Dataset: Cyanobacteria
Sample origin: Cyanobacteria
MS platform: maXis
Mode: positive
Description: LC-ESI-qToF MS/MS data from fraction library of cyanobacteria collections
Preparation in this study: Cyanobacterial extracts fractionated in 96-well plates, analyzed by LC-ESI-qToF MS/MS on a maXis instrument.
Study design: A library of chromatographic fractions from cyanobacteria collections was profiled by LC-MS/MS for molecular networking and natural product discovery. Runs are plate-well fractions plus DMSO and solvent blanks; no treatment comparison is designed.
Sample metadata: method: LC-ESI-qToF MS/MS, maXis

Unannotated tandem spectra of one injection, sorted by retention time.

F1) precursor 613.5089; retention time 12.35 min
• 123.0956=69
• 158.9619=75
• 179.1045=48
• 184.8942=53
• 226.9507=89
• 239.0833=59
• 311.0094=61
• 311.9221=71
• 548.3512=55
• 566.5781=56
• 604.8992=55
• 610.3887=55
• 611.3362=78
• 611.4470=100

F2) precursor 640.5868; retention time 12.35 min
• 129.9910=52
• 155.0725=52
• 158.9644=94
• 197.9742=74
• 287.1498=56
• 300.9728=56
• 306.9036=52
• 311.2902=95
• 430.9060=52
• 505.9613=53
• 553.2824=73
• 570.3357=100
• 637.5827=48
• 637.6832=74

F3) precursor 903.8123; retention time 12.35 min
• 158.9630=22
• 226.9501=100
• 226.9783=14
• 243.2826=9
• 245.1003=18
• 362.9252=45
• 430.9161=34
• 498.8986=11
• 520.2413=10
• 566.8939=17
• 634.8766=59
• 702.8685=29
• 731.6851=11
• 770.8464=26

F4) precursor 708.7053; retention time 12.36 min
• 226.9525=7
• 439.2018=19
• 440.2073=9
• 495.2663=100
• 496.2693=29
• 497.2695=7
• 551.3301=43
• 552.3308=17
• 607.3893=23
• 608.3870=9
• 639.4056=5
• 663.4532=57
• 664.4595=15
• 665.4644=5

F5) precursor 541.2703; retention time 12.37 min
• 90.9754=66
• 155.1443=65
• 188.0268=76
• 265.9614=99
• 266.9719=67
• 283.0490=68
• 284.0530=62
• 305.1701=81
• 320.1780=75
• 328.9709=82
• 330.8502=68
• 469.1945=100
• 495.5441=73
• 539.5961=75

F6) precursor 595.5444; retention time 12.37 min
• 158.9643=45
• 167.0033=41
• 201.0741=41
• 226.9445=68
• 230.1148=42
• 265.9601=47
• 299.3484=43
• 362.9264=81
• 418.9300=45
• 430.9064=100
• 525.2866=97
• 527.2697=42
• 592.6237=48
• 593.3649=54

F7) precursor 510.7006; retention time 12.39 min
• 254.2833=20
• 256.2669=7
• 258.3016=5
• 282.3128=6
• 441.2929=7
• 453.7877=5
• 469.3311=4
• 492.5494=11
• 493.5523=4
• 507.3163=6
• 507.8112=11
• 508.3310=7
• 508.5805=100
• 508.8044=6

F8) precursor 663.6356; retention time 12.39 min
• 158.9674=17
• 226.9518=27
• 311.2923=41
• 327.0758=14
• 362.9304=23
• 383.1440=20
• 430.9140=25
• 439.2059=72
• 440.2064=41
• 495.2654=100
• 496.2734=20
• 551.3234=24
• 607.3900=21
• 661.5709=14

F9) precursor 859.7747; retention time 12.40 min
• 196.0390=28
• 199.1306=66
• 200.0880=45
• 200.9502=27
• 201.0713=100
• 226.9522=97
• 227.9526=28
• 265.9606=66
• 336.2247=37
• 338.9812=31
• 441.2958=35
• 445.2986=28
• 447.9014=41
• 526.8361=29

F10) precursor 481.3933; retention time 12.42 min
• 109.0755=24
• 127.1462=26
• 187.0488=28
• 209.0518=30
• 228.2475=33
• 243.0935=26
• 243.9442=25
• 258.2793=26
• 284.9136=24
• 437.2571=26
• 441.2986=100
• 442.2933=33
• 443.2899=25
• 463.2448=33

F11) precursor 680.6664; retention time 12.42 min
• 439.2044=29
• 440.2102=11
• 441.2120=7
• 495.2657=82
• 496.2703=34
• 497.2675=7
• 551.3255=32
• 552.3318=14
• 607.3940=17
• 609.3858=6
• 663.4554=100
• 664.4535=53
• 665.4588=16
• 677.4163=6

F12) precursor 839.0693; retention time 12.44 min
• 158.9624=30
• 173.0783=83
• 174.0841=10
• 176.1413=12
• 226.9513=100
• 362.9282=20
• 430.9159=44
• 498.8979=13
• 566.8892=40
• 634.8793=10
• 685.4394=13
• 702.8690=24
• 702.9798=13
• 770.8461=17

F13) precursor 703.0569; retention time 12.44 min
• 158.9641=57
• 226.9507=92
• 227.9584=16
• 362.9266=45
• 430.9160=89
• 431.9122=14
• 439.2043=22
• 495.2645=100
• 498.9059=18
• 551.3294=46
• 566.8864=39
• 607.3969=25
• 663.4517=75
• 701.4061=30

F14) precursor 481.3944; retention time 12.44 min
• 154.1572=28
• 213.0088=26
• 243.1183=24
• 305.6781=26
• 331.1546=22
• 349.1935=25
• 366.1062=23
• 379.3467=25
• 409.1854=30
• 435.2250=23
• 441.3008=100
• 442.2974=37
• 479.2558=22
• 479.2906=23

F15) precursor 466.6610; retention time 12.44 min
• 94.0760=33
• 114.1155=34
• 129.9872=38
• 198.1172=34
• 220.1060=43
• 226.9504=100
• 265.9619=66
• 271.0710=33
• 286.0297=39
• 398.9268=42
• 463.3089=37
• 463.7773=57
• 464.2908=45
• 464.3482=33

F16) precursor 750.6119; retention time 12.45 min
• 226.9506=13
• 419.2441=9
• 419.7533=6
• 495.2570=7
• 613.3328=6
• 683.4294=7
• 685.4339=43
• 686.4442=23
• 695.3448=6
• 709.3802=100
• 710.3854=63
• 711.3824=57
• 712.3815=22
• 713.3948=9

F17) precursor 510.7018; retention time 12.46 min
• 208.1924=6
• 254.2814=11
• 268.3033=7
• 282.3169=24
• 441.2934=7
• 453.7752=7
• 466.5000=7
• 471.0971=7
• 492.5403=6
• 507.3306=13
• 507.5577=6
• 507.8041=8
• 508.3362=7
• 508.5818=100

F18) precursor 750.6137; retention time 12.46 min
• 226.9502=8
• 419.2440=5
• 655.3183=3
• 663.4809=4
• 685.4354=45
• 686.4384=14
• 687.4273=3
• 693.3469=11
• 694.3530=4
• 709.3813=100
• 710.3839=52
• 711.3822=49
• 712.3855=29
• 713.3925=8

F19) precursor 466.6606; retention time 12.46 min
• 66.0822=55
• 207.0313=50
• 226.9537=72
• 227.9648=47
• 230.2537=48
• 242.2855=56
• 256.2642=51
• 265.9623=58
• 284.1783=42
• 296.3404=41
• 362.9257=63
• 463.7735=100
• 464.3108=67
• 464.5203=52

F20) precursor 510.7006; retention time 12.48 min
• 158.9711=7
• 226.9496=6
• 254.2892=8
• 256.2630=9
• 282.3193=21
• 286.3183=13
• 318.7975=7
• 441.2962=10
• 466.5032=7
• 469.3281=6
• 507.3238=18
• 507.8045=19
• 508.3311=7
• 508.5816=100

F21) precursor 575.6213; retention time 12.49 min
• 216.9259=40
• 226.9515=75
• 245.1227=53
• 273.1807=37
• 291.1954=100
• 292.1976=65
• 300.9748=51
• 305.1730=43
• 327.2187=38
• 440.9624=41
• 441.2967=57
• 506.9274=38
• 573.3300=39
• 573.5186=50

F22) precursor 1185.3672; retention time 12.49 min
• 158.9640=5
• 226.9490=13
• 240.2410=3
• 430.9180=5
• 498.8914=3
• 522.5953=100
• 523.5989=33
• 524.6017=10
• 525.6138=3
• 620.9659=3
• 770.8533=3
• 921.9347=3
• 1139.4139=3
• 1161.2310=3

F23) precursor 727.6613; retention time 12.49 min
• 685.4346=100
• 686.4372=46
• 687.4368=15

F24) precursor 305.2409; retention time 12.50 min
• 105.9723=24
• 208.1404=32
• 212.2394=29
• 303.0531=33
• 303.1037=100
• 303.1384=61

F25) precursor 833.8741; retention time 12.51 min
• 158.9630=29
• 173.0762=62
• 175.1244=14
• 226.9496=100
• 227.9574=16
• 265.9631=12
• 362.9262=35
• 430.9069=29
• 498.9038=14
• 566.8859=39
• 634.8726=27
• 702.8618=17
• 770.8398=14
• 831.4930=12
